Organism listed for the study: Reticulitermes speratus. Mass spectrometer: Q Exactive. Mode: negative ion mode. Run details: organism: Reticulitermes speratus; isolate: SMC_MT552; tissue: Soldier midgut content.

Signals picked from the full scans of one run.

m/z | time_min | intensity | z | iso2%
453.8576 | 16.44 | 1.8e4 | - | -
414.9120 | 16.44 | 1.4e4 | - | -
280.9085 | 16.44 | 1.3e4 | - | -
411.8813 | 16.44 | 1.3e4 | - | -
366.9107 | 16.47 | 2.7e4 | - | -
442.8825 | 16.47 | 1.3e4 | - | -
694.4303 | 16.50 | 3.7e4 | - | -
361.9706 | 16.50 | 1.4e4 | - | -
495.8437 | 16.50 | 1.3e4 | - | -
438.9180 | 16.53 | 1.4e4 | - | -
573.7889 | 16.53 | 1.3e4 | - | -
297.1529 | 16.56 | 1.9e4 | - | -
490.8082 | 16.56 | 1.7e4 | - | -
445.8318 | 16.56 | 1.7e4 | - | -
363.9039 | 16.56 | 1.3e4 | - | -
450.8445 | 16.61 | 2.4e4 | - | -
443.8657 | 16.61 | 1.5e4 | - | -
446.9055 | 16.64 | 2.2e4 | - | -
384.8622 | 16.64 | 1.8e4 | - | -
336.8797 | 16.64 | 1.5e4 | - | -
534.8051 | 16.67 | 1.5e4 | - | -
343.8932 | 16.67 | 1.3e4 | - | -
695.4336 | 16.69 | 2.0e4 | - | -
305.9176 | 16.69 | 1.7e4 | - | -
290.9338 | 16.69 | 1.6e4 | - | -
417.8549 | 16.69 | 1.4e4 | - | -
476.8308 | 16.69 | 1.3e4 | - | -
459.8382 | 16.71 | 2.2e4 | - | -
342.0071 | 16.71 | 1.6e4 | - | -
439.8144 | 16.71 | 1.5e4 | - | -
374.8462 | 16.71 | 1.4e4 | - | -
326.8522 | 16.71 | 1.3e4 | - | -
405.8642 | 16.71 | 1.3e4 | - | -
329.8660 | 16.71 | 1.3e4 | - | -
608.8103 | 16.73 | 1.5e4 | - | -
520.7762 | 16.73 | 1.5e4 | - | -
318.8914 | 16.76 | 1.4e4 | - | -
592.8357 | 16.76 | 1.4e4 | - | -
342.8545 | 16.79 | 1.4e4 | - | -
241.9462 | 16.79 | 1.4e4 | - | -
233.9928 | 16.79 | 1.4e4 | - | -
408.8938 | 16.79 | 1.3e4 | - | -
489.8279 | 16.83 | 2.0e4 | - | -
521.8445 | 16.83 | 1.6e4 | - | -
523.7744 | 16.85 | 1.9e4 | - | -
488.8785 | 16.85 | 1.6e4 | - | -
453.8214 | 16.88 | 2.5e4 | - | -
244.9853 | 16.91 | 1.6e4 | - | -
234.9123 | 16.91 | 1.3e4 | - | -
546.8395 | 16.93 | 1.6e4 | - | -
485.8395 | 16.93 | 1.6e4 | - | -
601.7934 | 16.93 | 1.5e4 | - | -
618.7870 | 16.97 | 1.5e4 | - | -
420.8921 | 16.99 | 1.5e4 | - | -
230.9858 | 16.99 | 1.4e4 | - | -
348.9137 | 16.99 | 1.4e4 | - | -
453.8574 | 17.01 | 1.7e4 | - | -
507.8749 | 17.01 | 1.6e4 | - | -
486.7883 | 17.01 | 1.3e4 | - | -
336.8798 | 17.04 | 1.6e4 | - | -
343.0451 | 17.04 | 1.3e4 | - | -
492.8049 | 17.06 | 1.6e4 | - | -
337.9164 | 17.06 | 1.4e4 | - | -
366.9113 | 17.09 | 2.0e4 | - | -
348.8435 | 17.09 | 1.4e4 | - | -
606.3774 | 17.12 | 2.2e4 | - | -
353.8553 | 17.12 | 1.6e4 | - | -
457.1189 | 17.12 | 1.5e4 | - | -
302.9429 | 17.12 | 1.4e4 | - | -
585.8197 | 17.15 | 1.9e4 | - | -
357.0611 | 17.15 | 1.7e4 | - | -
257.9932 | 17.15 | 1.6e4 | - | -
348.8953 | 17.15 | 1.6e4 | - | -
425.8632 | 17.15 | 1.5e4 | - | -
341.8803 | 17.15 | 1.5e4 | - | -
438.9178 | 17.15 | 1.4e4 | - | -
698.9108 | 17.18 | 1.9e4 | - | -
608.8105 | 17.18 | 1.8e4 | - | -
487.8097 | 17.20 | 1.4e4 | - | -
416.8327 | 17.20 | 1.4e4 | - | -
328.8849 | 17.23 | 3.8e4 | - | -
324.9082 | 17.23 | 3.4e4 | - | -
334.8795 | 17.23 | 3.2e4 | - | -
450.8442 | 17.23 | 3.2e4 | - | -
459.8050 | 17.23 | 3.1e4 | - | -
318.9070 | 17.23 | 2.4e4 | - | -
274.8901 | 17.23 | 2.4e4 | - | -
408.8597 | 17.23 | 2.3e4 | - | -
350.9122 | 17.23 | 2.2e4 | - | -
556.7951 | 17.23 | 2.1e4 | - | -
297.8271 | 17.23 | 2.0e4 | - | -
379.8773 | 17.23 | 2.0e4 | - | -
566.7721 | 17.23 | 2.0e4 | - | -
417.8551 | 17.23 | 1.9e4 | - | -
342.8242 | 17.23 | 1.8e4 | - | -
300.9621 | 17.23 | 1.8e4 | - | -
601.7933 | 17.23 | 1.7e4 | - | -
318.8917 | 17.23 | 1.7e4 | - | -
256.9367 | 17.23 | 1.5e4 | - | -
323.9100 | 17.23 | 1.5e4 | - | -
386.8948 | 17.23 | 1.5e4 | - | -
520.7763 | 17.23 | 1.3e4 | - | -
237.9075 | 17.23 | 1.3e4 | - | -
252.9965 | 17.26 | 2.3e4 | - | -
430.8853 | 17.26 | 1.9e4 | - | -
518.8318 | 17.26 | 1.9e4 | - | -
267.8480 | 17.26 | 1.3e4 | - | -
440.7917 | 17.30 | 1.3e4 | - | -
412.8520 | 17.30 | 1.3e4 | - | -
327.8873 | 17.33 | 1.5e4 | - | -
306.9188 | 17.33 | 1.4e4 | - | -
505.8347 | 17.36 | 1.7e4 | - | -
592.8358 | 17.41 | 1.5e4 | - | -
378.9071 | 17.44 | 1.5e4 | - | -
439.8149 | 17.44 | 1.4e4 | - | -
270.9005 | 17.46 | 1.7e4 | - | -
586.8190 | 17.46 | 1.6e4 | - | -
310.8801 | 17.46 | 1.6e4 | - | -
434.8719 | 17.49 | 1.9e4 | - | -
753.4756 | 17.49 | 1.6e4 | - | -
337.9523 | 17.49 | 1.5e4 | - | -
385.8341 | 17.49 | 1.5e4 | - | -
575.7868 | 17.49 | 1.4e4 | - | -
346.8732 | 17.49 | 1.4e4 | - | -
540.8222 | 17.52 | 3.2e4 | - | -
368.8891 | 17.52 | 1.5e4 | - | -
542.8218 | 17.52 | 1.5e4 | - | -
316.8755 | 17.52 | 1.5e4 | - | -
414.8777 | 17.52 | 1.3e4 | - | -
509.7974 | 17.52 | 1.3e4 | - | -
476.8306 | 17.52 | 1.3e4 | - | -
494.8244 | 17.52 | 1.3e4 | - | -
248.8873 | 17.52 | 1.3e4 | - | -
374.8461 | 17.54 | 1.6e4 | - | -
533.8065 | 17.57 | 2.1e4 | - | -
371.8496 | 17.57 | 1.6e4 | - | -
511.8181 | 17.57 | 1.5e4 | - | -
492.8054 | 17.60 | 2.4e4 | - | -
752.4721 | 17.64 | 3.4e4 | - | -
437.8472 | 17.67 | 2.8e4 | - | -
523.8495 | 17.67 | 1.9e4 | - | -
447.9229 | 17.67 | 1.5e4 | - | -
446.8328 | 17.67 | 1.4e4 | - | -
457.1193 | 17.67 | 1.4e4 | - | -
449.8459 | 17.70 | 3.2e4 | - | -
721.4495 | 17.73 | 3.3e4 | - | -
451.8434 | 17.73 | 1.6e4 | - | -
425.8632 | 17.73 | 1.5e4 | - | -
498.7840 | 17.73 | 1.4e4 | - | -
321.9042 | 17.75 | 1.8e4 | - | -
412.8523 | 17.75 | 1.3e4 | - | -
440.7914 | 17.78 | 1.6e4 | - | -
369.9219 | 17.78 | 1.3e4 | - | -
376.8909 | 17.81 | 2.0e4 | - | -
494.8246 | 17.81 | 1.8e4 | - | -
534.8051 | 17.81 | 1.8e4 | - | -
546.8398 | 17.81 | 1.7e4 | - | -
305.8606 | 17.81 | 1.5e4 | - | -
572.7896 | 17.81 | 1.4e4 | - | -
523.3476 | 17.84 | 3.0e4 | - | -
521.8446 | 17.84 | 1.8e4 | - | -
529.8010 | 17.84 | 1.7e4 | - | -
502.8570 | 17.84 | 1.7e4 | - | -
592.8368 | 17.84 | 1.4e4 | - | -
698.9109 | 17.86 | 1.7e4 | - | -
400.8574 | 17.86 | 1.7e4 | - | -
366.8867 | 17.86 | 1.3e4 | - | -
430.8850 | 17.89 | 1.6e4 | - | -
257.9594 | 17.92 | 2.5e4 | - | -
432.8202 | 17.92 | 1.6e4 | - | -
475.8110 | 17.92 | 1.5e4 | - | -
348.8433 | 17.92 | 1.4e4 | - | -
342.8246 | 17.92 | 1.4e4 | - | -
634.7588 | 17.92 | 1.3e4 | - | -
585.8203 | 17.96 | 1.7e4 | - | -
523.7744 | 17.96 | 1.3e4 | - | -
426.8384 | 17.99 | 1.8e4 | - | -
323.0286 | 17.99 | 1.7e4 | - | -
405.8638 | 17.99 | 1.7e4 | - | -
492.8556 | 17.99 | 1.6e4 | - | -
446.8330 | 17.99 | 1.5e4 | - | -
309.8794 | 18.02 | 2.2e4 | - | -
490.8082 | 18.02 | 1.6e4 | - | -
431.8780 | 18.02 | 1.3e4 | - | -
608.8104 | 18.04 | 1.5e4 | - | -
402.9386 | 18.04 | 1.3e4 | - | -
384.8839 | 18.07 | 1.7e4 | - | -
300.9021 | 18.07 | 1.4e4 | - | -
487.8108 | 18.09 | 2.0e4 | - | -
488.8079 | 18.09 | 1.8e4 | - | -
401.8829 | 18.09 | 1.6e4 | - | -
271.9707 | 18.09 | 1.6e4 | - | -
363.9039 | 18.09 | 1.3e4 | - | -
568.3614 | 18.12 | 2.9e4 | - | -
480.9898 | 18.12 | 1.8e4 | - | -
460.8570 | 18.12 | 1.7e4 | - | -
650.4041 | 18.12 | 1.6e4 | - | -
521.8103 | 18.12 | 1.4e4 | - | -
536.8050 | 18.12 | 1.4e4 | - | -
353.8557 | 18.12 | 1.3e4 | - | -
316.8756 | 18.12 | 1.3e4 | - | -
369.8603 | 18.16 | 2.6e4 | - | -
700.3812 | 18.16 | 2.1e4 | - | -
384.0542 | 18.16 | 1.7e4 | - | -
588.7640 | 18.16 | 1.4e4 | - | -
601.7945 | 18.16 | 1.4e4 | - | -
295.0433 | 18.18 | 2.0e4 | - | -
370.9313 | 18.18 | 2.0e4 | - | -
539.8235 | 18.18 | 1.8e4 | - | -
408.8939 | 18.18 | 1.4e4 | - | -
421.8418 | 18.22 | 2.5e4 | - | -
634.3999 | 18.22 | 1.4e4 | - | -
234.9122 | 18.24 | 1.3e4 | - | -
336.8796 | 18.27 | 1.6e4 | - | -
542.8218 | 18.27 | 1.5e4 | - | -
315.0502 | 18.27 | 1.4e4 | - | -
485.8390 | 18.30 | 1.4e4 | - | -
457.8348 | 18.33 | 1.3e4 | - | -
387.8925 | 18.33 | 1.3e4 | - | -
573.7893 | 18.35 | 1.4e4 | - | -
430.8853 | 18.38 | 1.5e4 | - | -
434.1645 | 18.38 | 1.5e4 | - | -
341.8800 | 18.38 | 1.4e4 | - | -
311.8517 | 18.40 | 1.5e4 | - | -
558.3196 | 18.43 | 2.4e4 | - | -
273.8815 | 18.43 | 2.1e4 | - | -
374.8956 | 18.43 | 1.3e4 | - | -
447.9234 | 18.46 | 1.3e4 | - | -
254.9265 | 18.49 | 2.0e4 | - | -
343.1243 | 18.49 | 1.7e4 | - | -
378.9071 | 18.49 | 1.5e4 | - | -
425.8633 | 18.52 | 1.5e4 | - | -
342.8968 | 18.52 | 1.5e4 | - | -
348.9398 | 18.55 | 2.0e4 | - | -
408.8602 | 18.57 | 1.6e4 | - | -
323.0286 | 18.57 | 1.4e4 | - | -
471.2537 | 18.60 | 1.9e4 | - | -
568.1947 | 18.60 | 1.7e4 | - | -
601.7947 | 18.60 | 1.6e4 | - | -
342.8545 | 18.60 | 1.5e4 | - | -
384.8628 | 18.64 | 2.0e4 | - | -
344.9789 | 18.64 | 1.6e4 | - | -
443.8650 | 18.64 | 1.5e4 | - | -
434.8722 | 18.67 | 1.6e4 | - | -
521.8449 | 18.67 | 1.3e4 | - | -
491.8243 | 18.69 | 1.6e4 | - | -
469.7803 | 18.69 | 1.6e4 | - | -
305.9175 | 18.69 | 1.6e4 | - | -
371.8495 | 18.69 | 1.4e4 | - | -
351.8678 | 18.69 | 1.3e4 | - | -
533.8068 | 18.72 | 2.2e4 | - | -
445.8322 | 18.72 | 1.8e4 | - | -
348.8435 | 18.72 | 1.6e4 | - | -
378.8456 | 18.72 | 1.3e4 | - | -
270.9005 | 18.74 | 1.7e4 | - | -
379.8663 | 18.74 | 1.7e4 | - | -
313.2385 | 18.74 | 1.4e4 | - | -
342.8248 | 18.77 | 1.5e4 | - | -
492.8565 | 18.77 | 1.3e4 | - | -
377.8443 | 18.80 | 2.5e4 | - | -
400.9089 | 18.80 | 1.5e4 | - | -
547.1540 | 18.80 | 1.4e4 | - | -
536.8050 | 18.80 | 1.3e4 | - | -
439.8150 | 18.83 | 2.0e4 | - | -
416.8810 | 18.83 | 1.8e4 | - | -
660.7098 | 18.83 | 1.7e4 | - | -
318.9069 | 18.83 | 1.6e4 | - | -
425.8633 | 18.83 | 1.4e4 | - | -
476.8479 | 18.83 | 1.3e4 | - | -
438.9181 | 18.85 | 1.6e4 | - | -
424.9102 | 18.85 | 1.4e4 | - | -
442.8333 | 18.88 | 1.4e4 | - | -
440.7915 | 18.91 | 1.7e4 | - | -
518.8317 | 18.91 | 1.6e4 | - | -
444.9109 | 18.91 | 1.6e4 | - | -
308.9069 | 18.91 | 1.4e4 | - | -
290.9341 | 18.91 | 1.4e4 | - | -
488.8088 | 18.93 | 1.6e4 | - | -
437.9091 | 18.93 | 1.5e4 | - | -
490.8083 | 18.93 | 1.5e4 | - | -
369.9218 | 18.93 | 1.4e4 | - | -
453.8573 | 18.96 | 1.7e4 | - | -
355.1012 | 18.96 | 1.5e4 | - | -
426.9083 | 18.98 | 2.4e4 | - | -
426.8383 | 19.01 | 1.6e4 | - | -
374.8957 | 19.01 | 1.6e4 | - | -
408.8944 | 19.01 | 1.3e4 | - | -
434.8930 | 19.03 | 1.8e4 | - | -
521.8108 | 19.06 | 1.8e4 | - | -
400.8577 | 19.06 | 1.4e4 | - | -
336.8798 | 19.06 | 1.4e4 | - | -
384.0545 | 19.09 | 1.7e4 | - | -
434.8721 | 19.09 | 1.6e4 | - | -
237.9075 | 19.09 | 1.3e4 | - | -
502.8576 | 19.14 | 1.5e4 | - | -
542.8224 | 19.17 | 1.5e4 | - | -
488.8790 | 19.20 | 1.5e4 | - | -
431.8915 | 19.20 | 1.3e4 | - | -
311.8516 | 19.25 | 1.5e4 | - | -
353.8550 | 19.25 | 1.4e4 | - | -
456.8852 | 19.28 | 2.1e4 | - | -
416.9275 | 19.28 | 1.6e4 | - | -
555.7987 | 19.28 | 1.6e4 | - | -
562.8137 | 19.28 | 1.6e4 | - | -
300.9620 | 19.28 | 1.5e4 | - | -
385.8341 | 19.28 | 1.4e4 | - | -
294.9543 | 19.31 | 1.8e4 | - | -
566.7728 | 19.31 | 1.7e4 | - | -
422.9446 | 19.31 | 1.5e4 | - | -
469.7802 | 19.31 | 1.5e4 | - | -
608.8108 | 19.31 | 1.4e4 | - | -
550.7980 | 19.33 | 2.1e4 | - | -
259.9337 | 19.33 | 1.8e4 | - | -
417.8549 | 19.39 | 1.7e4 | - | -
418.8453 | 19.39 | 1.4e4 | - | -
447.9232 | 19.39 | 1.4e4 | - | -
521.8095 | 19.42 | 1.5e4 | - | -
586.8181 | 19.42 | 1.4e4 | - | -
434.1645 | 19.42 | 1.3e4 | - | -
489.8279 | 19.44 | 1.8e4 | - | -
469.8655 | 19.44 | 1.6e4 | - | -
484.9142 | 19.44 | 1.5e4 | - | -
425.8403 | 19.47 | 1.3e4 | - | -
278.9873 | 19.50 | 1.4e4 | - | -
452.8475 | 19.50 | 1.3e4 | - | -
275.9061 | 19.52 | 3.2e4 | - | -
703.2620 | 19.52 | 1.8e4 | - | -
409.9560 | 19.52 | 1.4e4 | - | -
475.8107 | 19.56 | 1.6e4 | - | -
496.1570 | 19.56 | 1.4e4 | - | -
547.1539 | 19.59 | 1.7e4 | - | -
361.9709 | 19.59 | 1.3e4 | - | -
363.9042 | 19.59 | 1.3e4 | - | -
473.8378 | 19.62 | 1.5e4 | - | -
242.1761 | 19.66 | 1.7e4 | - | -
416.8814 | 19.66 | 1.5e4 | - | -
698.9103 | 19.69 | 1.5e4 | - | -
472.9053 | 19.69 | 1.5e4 | - | -
592.3256 | 19.72 | 3.0e4 | - | -
443.8651 | 19.72 | 1.8e4 | - | -
311.8519 | 19.72 | 1.7e4 | - | -
313.9684 | 19.75 | 2.8e4 | - | -
475.2084 | 19.75 | 1.3e4 | - | -
601.7940 | 19.78 | 1.5e4 | - | -
543.8363 | 19.78 | 1.4e4 | - | -
304.9583 | 19.80 | 1.4e4 | - | -
340.9164 | 19.84 | 1.5e4 | - | -
370.9313 | 19.87 | 1.5e4 | - | -
572.7901 | 19.90 | 1.9e4 | - | -
376.8910 | 19.90 | 1.5e4 | - | -
521.8445 | 19.90 | 1.4e4 | - | -
420.8921 | 19.90 | 1.4e4 | - | -
457.1194 | 19.90 | 1.4e4 | - | -
266.9686 | 19.90 | 1.4e4 | - | -
430.8853 | 19.92 | 1.5e4 | - | -
476.8309 | 19.92 | 1.4e4 | - | -
439.8149 | 19.98 | 1.9e4 | - | -
475.8108 | 19.98 | 1.6e4 | - | -
469.7801 | 19.98 | 1.5e4 | - | -
396.8726 | 19.98 | 1.5e4 | - | -
495.8443 | 19.98 | 1.4e4 | - | -
313.2387 | 19.98 | 1.3e4 | - | -
480.1701 | 20.01 | 1.5e4 | - | -
356.2630 | 20.04 | 1.7e4 | - | -
393.8933 | 20.06 | 2.5e4 | - | -
424.9103 | 20.06 | 1.8e4 | - | -
336.8798 | 20.06 | 1.5e4 | - | -
337.9521 | 20.09 | 1.3e4 | - | -
290.9340 | 20.09 | 1.3e4 | - | -
377.9379 | 20.11 | 1.4e4 | - | -
511.8186 | 20.11 | 1.4e4 | - | -
355.1012 | 20.11 | 1.3e4 | - | -
246.9261 | 20.11 | 1.3e4 | - | -
585.8200 | 20.14 | 1.7e4 | - | -
348.8436 | 20.14 | 1.3e4 | - | -
534.3197 | 20.22 | 2.7e4 | - | -
453.8575 | 20.22 | 1.4e4 | - | -
521.7744 | 20.25 | 2.4e4 | - | -
324.9082 | 20.25 | 1.8e4 | - | -
490.8087 | 20.25 | 1.4e4 | - | -
550.7987 | 20.30 | 1.7e4 | - | -
383.1609 | 20.30 | 1.3e4 | - | -
459.8387 | 20.36 | 2.9e4 | - | -
464.3139 | 20.36 | 2.3e4 | - | -
539.8236 | 20.36 | 1.5e4 | - | -
323.9099 | 20.36 | 1.5e4 | - | -
343.1243 | 20.39 | 1.9e4 | - | -
459.8049 | 20.39 | 1.7e4 | - | -
600.3281 | 20.41 | 2.4e4 | - | -
450.8445 | 20.41 | 1.8e4 | - | -
476.8310 | 20.41 | 1.8e4 | - | -
473.8371 | 20.41 | 1.8e4 | - | -
452.8476 | 20.41 | 1.3e4 | - | -
431.8916 | 20.44 | 1.3e4 | - | -
426.8383 | 20.48 | 1.8e4 | - | -
442.8826 | 20.48 | 1.8e4 | - | -
220.9858 | 20.48 | 1.3e4 | - | -
601.7944 | 20.48 | 1.3e4 | - | -
348.8698 | 20.51 | 1.4e4 | - | -
357.0610 | 20.51 | 1.4e4 | - | -
